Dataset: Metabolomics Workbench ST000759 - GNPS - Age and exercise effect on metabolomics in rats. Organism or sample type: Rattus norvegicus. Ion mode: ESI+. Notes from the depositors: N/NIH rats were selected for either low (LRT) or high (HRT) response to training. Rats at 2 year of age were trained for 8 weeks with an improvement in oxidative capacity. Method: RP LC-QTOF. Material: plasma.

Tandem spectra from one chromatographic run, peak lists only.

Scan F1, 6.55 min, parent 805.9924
Minor [0-5%]: 185.074, 623.502, 718.575, 746.465, 760.574
Moderate [5-30%]: 747.493, 785.591, 786.585
Major [30-100%]: 184.073, 784.585

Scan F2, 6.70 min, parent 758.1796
Minor [0-5%]: 124.999, 185.076
Major [30-100%]: 184.073

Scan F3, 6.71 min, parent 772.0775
Minor [0-5%]: 577.521
Moderate [5-30%]: 185.079, 599.500, 600.505, 723.494, 724.496
Major [30-100%]: 184.074, 760.582, 761.585, 772.072

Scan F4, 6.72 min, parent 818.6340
Minor [0-5%]: 759.526
Major [30-100%]: 184.074, 760.583

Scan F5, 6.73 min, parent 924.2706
Moderate [5-30%]: 281.052, 341.018, 445.119, 503.107, 519.137, 889.228
Major [30-100%]: 355.070, 371.101, 429.089, 924.266

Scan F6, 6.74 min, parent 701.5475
Minor [0-5%]: 266.283, 279.266, 683.524
Moderate [5-30%]: 184.074, 461.283
Major [30-100%]: 337.274, 338.277, 364.262, 365.264, 560.511

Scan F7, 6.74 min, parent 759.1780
Minor [0-5%]: 86.097, 125.000, 734.577, 735.593, 757.547
Moderate [5-30%]: 185.077
Major [30-100%]: 184.074

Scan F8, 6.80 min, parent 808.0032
Minor [0-5%]: 761.594, 783.572, 804.564, 805.546
Moderate [5-30%]: 185.077, 782.562
Major [30-100%]: 184.073, 786.597, 787.603, 788.607

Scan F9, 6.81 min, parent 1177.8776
Moderate [5-30%]: 758.575, 759.589, 783.560, 809.598, 834.601
Major [30-100%]: 760.582, 786.592, 787.604, 808.588, 810.602

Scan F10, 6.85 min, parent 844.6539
Moderate [5-30%]: 184.073
Major [30-100%]: 786.597

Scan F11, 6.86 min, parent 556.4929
Minor [0-5%]: 177.113
Moderate [5-30%]: 257.213, 283.228, 285.241, 311.256, 313.273, 339.288, 371.228, 539.451
Major [30-100%]: 521.455

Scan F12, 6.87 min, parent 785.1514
Minor [0-5%]: 124.996, 603.541, 761.568, 782.517, 782.564, 783.583
Moderate [5-30%]: 185.075, 760.564, 783.550
Major [30-100%]: 184.074

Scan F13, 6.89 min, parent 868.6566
Minor [0-5%]: 502.334, 808.563
Moderate [5-30%]: 184.073
Major [30-100%]: 810.599, 868.644

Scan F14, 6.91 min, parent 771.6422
Minor [0-5%]: 342.310, 343.313
Moderate [5-30%]: 185.077, 628.536, 629.541
Major [30-100%]: 184.074, 630.544

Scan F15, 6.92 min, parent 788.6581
Minor [0-5%]: 86.098
Moderate [5-30%]: 125.000, 186.078, 786.087
Major [30-100%]: 184.073, 185.076

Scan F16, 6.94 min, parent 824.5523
Moderate [5-30%]: 162.955
Major [30-100%]: 184.073, 765.484

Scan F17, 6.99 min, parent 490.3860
Minor [0-5%]: 149.026, 279.146, 455.339
Moderate [5-30%]: 83.086, 391.280
Major [30-100%]: 100.114, 490.392

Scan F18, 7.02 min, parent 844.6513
Moderate [5-30%]: 184.073, 844.646
Major [30-100%]: 786.599

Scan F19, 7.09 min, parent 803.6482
Moderate [5-30%]: 185.080, 186.080, 385.277, 386.278, 418.317, 419.309, 793.590
Major [30-100%]: 184.073, 413.267, 745.593

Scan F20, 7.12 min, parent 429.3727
Minor [0-5%]: 137.098, 162.947, 175.110, 177.091, 264.263, 390.290
Moderate [5-30%]: 165.090, 205.122, 399.297
Major [30-100%]: 429.373

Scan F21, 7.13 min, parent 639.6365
Minor [0-5%]: 516.515, 566.334, 622.301, 622.321, 622.414
Moderate [5-30%]: 264.268, 534.525, 552.533
Major [30-100%]: 88.114, 639.639

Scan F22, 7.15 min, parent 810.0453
Moderate [5-30%]: 185.075, 626.518, 626.573, 750.508, 750.567, 784.574, 785.663, 807.611, 807.640
Major [30-100%]: 184.073

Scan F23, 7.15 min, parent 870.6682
Moderate [5-30%]: 184.073, 870.664
Major [30-100%]: 812.614

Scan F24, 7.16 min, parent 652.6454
Moderate [5-30%]: 264.269, 265.271, 283.263, 339.276, 534.526, 535.494, 552.537, 652.646
Major [30-100%]: 535.531, 553.546

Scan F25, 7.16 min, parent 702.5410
Minor [0-5%]: 266.289, 392.287, 684.526
Moderate [5-30%]: 311.256, 313.274, 364.264, 390.278, 561.521
Major [30-100%]: 339.288, 702.539

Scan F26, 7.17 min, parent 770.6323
Minor [0-5%]: 502.326
Major [30-100%]: 184.073, 629.549

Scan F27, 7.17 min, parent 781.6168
Minor [0-5%]: 184.072, 640.566, 764.499
Moderate [5-30%]: 598.550, 722.544
Major [30-100%]: 781.615

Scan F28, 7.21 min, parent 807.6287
Minor [0-5%]: 184.074, 185.080, 720.552, 786.602, 805.038
Moderate [5-30%]: 579.536, 624.566, 748.560
Major [30-100%]: 807.631

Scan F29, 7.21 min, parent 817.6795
Minor [0-5%]: 185.078, 465.345, 634.509, 758.591, 799.665
Moderate [5-30%]: 184.074, 758.511, 759.568
Major [30-100%]: 759.637, 817.677

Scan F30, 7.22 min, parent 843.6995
Minor [0-5%]: 660.542, 664.613, 770.616, 783.530, 784.590, 785.574
Moderate [5-30%]: 184.073, 784.523, 843.695
Major [30-100%]: 785.653
